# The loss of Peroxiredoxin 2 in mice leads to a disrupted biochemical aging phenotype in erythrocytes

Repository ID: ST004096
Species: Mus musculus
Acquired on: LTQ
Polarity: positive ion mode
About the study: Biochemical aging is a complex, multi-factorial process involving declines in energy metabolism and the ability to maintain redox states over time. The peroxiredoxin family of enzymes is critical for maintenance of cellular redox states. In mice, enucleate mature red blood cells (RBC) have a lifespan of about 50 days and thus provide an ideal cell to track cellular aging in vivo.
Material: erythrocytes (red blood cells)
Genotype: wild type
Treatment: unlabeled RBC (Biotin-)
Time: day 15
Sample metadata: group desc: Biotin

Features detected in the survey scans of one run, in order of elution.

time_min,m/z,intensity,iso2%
5.73,379.4,2.9e4,-
5.73,863.5,2.8e4,-
5.73,690.5,2.7e4,-
5.73,633.7,2.5e4,-
5.73,620.5,1.6e4,-
5.74,825.9,5.3e4,-
5.74,823.6,5.2e4,-
5.74,384.4,4.8e4,-
5.74,841.6,3.9e4,-
5.74,530.8,3.6e4,-
5.74,589.6,3.5e4,-
5.74,880.3,2.7e4,-
5.74,427.4,2.5e4,-
5.74,884.5,2.0e4,-
5.74,580.1,1.8e4,-
5.74,779.2,1.5e4,-
5.74,822.6,5.5e4,-
5.74,858.5,4.0e4,-
5.74,799.5,2.8e4,-
5.74,821.5,2.5e4,-
5.74,740.7,1.9e4,-
5.74,577.4,1.7e4,-
5.74,641.6,1.6e4,-
5.74,605.2,1.5e4,-
5.74,557.5,1.5e4,-
5.74,700.7,1.5e4,-
5.74,238.4,1.4e4,-
5.74,892.5,1.4e4,-
5.74,587.5,1.3e4,-
5.74,720.3,1.3e4,-
5.74,584.4,1.2e4,-
5.75,780.5,6.7e4,-
5.75,501.6,5.5e4,-
5.75,367.4,4.3e4,-
5.75,902.5,3.1e4,-
5.75,390.4,2.9e4,-
5.75,685.6,2.8e4,-
5.75,845.5,2.4e4,-
5.75,505.3,2.2e4,-
5.75,478.5,1.5e4,-
5.75,724.6,1.4e4,-
5.75,500.5,1.3e4,-
5.75,451.6,1.3e4,-
5.75,368.4,4.2e4,-
5.75,398.3,2.5e4,-
5.75,680.1,1.5e4,-
5.75,334.2,1.4e4,-
5.75,896.0,1.3e4,-
5.75,618.0,1.2e4,-
5.75,885.2,1.0e4,-
5.76,410.0,4.7e4,-
5.76,362.3,4.1e4,-
5.76,343.4,4.0e4,-
5.76,281.3,1.8e4,-
5.76,767.0,1.4e4,-
5.76,748.5,1.1e4,-
5.77,187.1,2.6e4,-
5.77,862.3,2.0e4,-
5.77,270.2,1.9e4,-
5.77,265.3,1.7e4,-
5.77,900.0,1.7e4,-
5.77,511.4,1.2e4,-
5.77,290.2,1.2e4,-
5.77,903.4,1.2e4,-
5.77,518.3,1.1e4,-
5.77,236.2,1.0e4,-
5.77,841.3,7.7e4,-
5.77,445.4,7.0e4,-
5.77,832.2,5.0e4,-
5.77,385.4,4.0e4,-
5.77,416.6,3.3e4,-
5.77,319.3,2.9e4,-
5.77,336.4,2.8e4,-
5.77,364.2,2.6e4,-
5.77,320.1,2.4e4,-
5.77,856.9,2.3e4,-
5.77,366.4,2.2e4,-
5.77,444.3,1.9e4,-
5.77,287.3,1.8e4,-
5.77,448.5,1.3e4,-
5.77,529.5,1.2e4,-
5.78,344.0,6.5e4,-
5.78,842.0,6.1e4,-
5.78,369.4,5.2e4,-
5.78,785.6,3.9e4,-
5.78,423.3,3.2e4,-
5.78,685.2,2.0e4,-
5.78,277.2,1.3e4,-
5.78,286.1,1.2e4,-
5.78,702.6,1.1e4,-
5.79,481.6,3.4e4,-
5.79,189.1,2.9e4,-
5.79,856.1,1.5e4,-
5.79,275.3,1.4e4,-
5.79,537.4,1.3e4,-
5.79,233.1,1.2e4,-
5.79,905.4,2.4e4,-
5.79,496.2,2.2e4,-
5.79,567.8,2.0e4,-
5.79,851.7,1.9e4,-
